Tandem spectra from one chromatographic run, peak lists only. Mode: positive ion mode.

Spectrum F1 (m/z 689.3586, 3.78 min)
(143.1198,40%)
(159.0931,65%)
(171.1144,45%)
(211.1801,18%)
(215.1392,17%)
(216.0972,21%)
(230.1495,17%)
(239.1740,25%)
(245.0929,70%)
(258.1445,52%)
(262.1182,100%)
(297.1560,53%)
(315.1647,70%)
(329.1822,80%)
(400.2534,72%)
(428.2482,64%)
(429.2522,21%)
(444.2212,21%)
(519.2535,15%)
(586.3358,14%)
(614.3308,26%)
(689.3622,21%)

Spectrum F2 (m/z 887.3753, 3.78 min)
(120.0858,31%)
(187.1046,24%)
(207.1146,27%)
(215.1382,29%)
(229.1525,28%)
(243.1283,28%)
(332.1255,30%)
(350.1378,36%)
(405.2135,24%)
(407.1543,41%)
(433.2096,24%)
(442.2289,28%)
(479.1969,28%)
(520.2444,25%)
(531.2560,48%)
(538.2543,27%)
(625.2831,32%)
(669.2543,64%)
(670.2525,39%)
(754.3375,31%)
(782.3364,54%)
(887.3782,100%)

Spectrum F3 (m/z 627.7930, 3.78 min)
(120.0831,39%)
(129.1047,49%)
(130.0666,24%)
(136.0792,65%)
(147.1157,45%)
(157.0638,24%)
(159.0939,27%)
(183.1498,29%)
(187.0890,23%)
(187.1092,50%)
(193.1001,39%)
(215.1398,34%)
(218.1495,46%)
(221.0939,28%)
(229.1550,73%)
(270.1254,100%)
(288.1338,33%)
(298.1164,58%)
(399.2285,22%)
(415.2159,32%)
(428.2788,26%)
(514.2839,30%)

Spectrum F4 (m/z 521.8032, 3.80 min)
(86.0996,14%)
(110.0748,14%)
(120.0844,100%)
(121.0877,13%)
(129.1041,22%)
(136.0787,20%)
(143.1206,58%)
(157.0977,14%)
(159.0934,15%)
(171.1135,75%)
(177.0899,15%)
(201.1221,17%)
(217.1346,17%)
(229.1555,20%)
(245.1239,19%)
(263.1425,16%)
(273.1558,16%)
(318.1795,30%)
(329.1889,37%)
(363.2178,36%)
(428.2586,36%)
(436.7527,15%)

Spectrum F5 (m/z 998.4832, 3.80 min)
(355.1951,27%)
(373.2085,33%)
(419.1574,30%)
(504.2445,30%)
(516.2406,19%)
(518.2194,26%)
(587.2986,20%)
(601.2662,41%)
(617.2937,20%)
(619.2767,74%)
(620.2771,32%)
(682.3231,18%)
(700.3350,56%)
(701.3446,19%)
(718.3386,100%)
(719.3420,21%)
(720.3333,18%)
(799.4010,65%)
(800.4136,20%)
(817.4055,78%)
(818.4124,44%)
(998.4878,64%)

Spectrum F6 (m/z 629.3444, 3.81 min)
(84.0848,35%)
(86.1015,25%)
(110.0738,34%)
(120.0847,37%)
(129.1055,100%)
(136.0792,36%)
(147.1136,41%)
(201.1220,31%)
(211.1467,26%)
(223.1087,29%)
(228.1719,32%)
(229.1578,42%)
(243.1330,26%)
(251.1022,28%)
(263.1376,35%)
(270.1221,29%)
(272.1744,36%)
(298.1175,28%)
(300.1561,55%)
(413.2343,33%)
(512.3080,51%)
(629.3503,30%)

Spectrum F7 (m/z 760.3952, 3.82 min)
(159.0941,29%)
(242.1489,22%)
(245.0916,23%)
(258.1446,21%)
(262.1176,53%)
(269.1239,21%)
(287.1322,17%)
(310.2109,16%)
(329.1819,27%)
(368.1953,20%)
(375.2009,15%)
(382.2043,18%)
(386.2035,43%)
(400.2183,75%)
(401.2226,22%)
(471.2906,63%)
(472.2921,16%)
(499.2854,100%)
(500.2908,27%)
(519.2563,15%)
(685.3673,26%)
(760.3973,34%)

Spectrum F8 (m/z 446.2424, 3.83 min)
(84.0853,15%)
(110.0747,19%)
(129.1053,49%)
(130.0665,24%)
(130.0888,15%)
(132.0838,14%)
(147.0788,15%)
(147.1155,26%)
(159.0934,90%)
(166.0626,48%)
(170.0611,17%)
(187.0952,16%)
(204.1346,76%)
(209.1403,19%)
(220.1080,33%)
(223.1570,14%)
(237.1343,100%)
(240.1329,14%)
(251.1495,15%)
(350.2163,31%)
(390.2117,78%)
(391.2137,16%)

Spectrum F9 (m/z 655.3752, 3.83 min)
(86.1016,9%)
(130.0533,10%)
(147.0791,68%)
(148.0812,7%)
(201.1247,11%)
(212.1028,21%)
(260.1609,38%)
(296.1953,17%)
(297.1933,9%)
(314.2065,9%)
(325.1863,24%)
(326.1867,6%)
(385.2441,9%)
(454.2281,18%)
(455.2393,5%)
(471.2549,100%)
(472.2594,30%)
(513.3032,10%)
(526.3002,7%)
(584.3367,26%)
(585.3401,9%)
(627.3528,7%)

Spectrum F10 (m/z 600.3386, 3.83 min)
(120.0834,24%)
(129.1056,24%)
(159.0791,65%)
(173.1290,20%)
(175.1214,33%)
(185.1293,20%)
(187.0728,42%)
(211.1461,20%)
(215.1372,45%)
(217.1385,69%)
(229.1555,83%)
(242.1451,25%)
(244.0913,61%)
(245.1290,21%)
(272.1611,22%)
(300.1563,32%)
(302.1538,22%)
(327.1282,91%)
(345.1425,100%)
(371.1900,52%)
(440.2106,30%)
(458.2174,20%)

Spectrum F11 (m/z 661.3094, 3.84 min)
(86.1025,25%)
(143.1210,59%)
(147.0785,82%)
(171.1144,69%)
(187.1451,24%)
(201.1241,31%)
(212.1008,28%)
(215.1403,49%)
(229.1537,56%)
(242.1461,30%)
(244.1303,28%)
(260.1556,48%)
(272.1597,38%)
(284.1944,47%)
(300.1538,22%)
(325.1847,29%)
(385.2416,35%)
(419.2245,25%)
(454.2283,22%)
(471.2537,100%)
(472.2617,40%)
(584.3314,28%)

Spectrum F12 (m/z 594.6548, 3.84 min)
(110.0755,13%)
(129.1055,51%)
(159.0934,26%)
(166.0629,36%)
(204.1354,35%)
(209.1399,22%)
(220.1086,27%)
(237.1346,88%)
(238.1365,12%)
(240.1340,10%)
(251.1494,10%)
(350.2172,24%)
(390.2112,30%)
(391.2141,8%)
(483.2544,16%)
(518.7750,11%)
(560.3180,10%)
(561.6332,19%)
(561.9661,18%)
(562.2994,10%)
(566.2903,9%)
(594.6561,100%)

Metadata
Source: Mus musculus
Acquired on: maXis 4G
Study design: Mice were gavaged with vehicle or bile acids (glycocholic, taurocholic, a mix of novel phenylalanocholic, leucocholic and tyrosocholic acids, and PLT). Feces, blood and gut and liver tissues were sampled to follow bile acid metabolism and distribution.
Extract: methanol-water (7:3)
Treatment: taurocholic acid gavage
Material: ileum
Dataset: Bile acids gavage experiment
Tags: bile acids, mice
MassIVE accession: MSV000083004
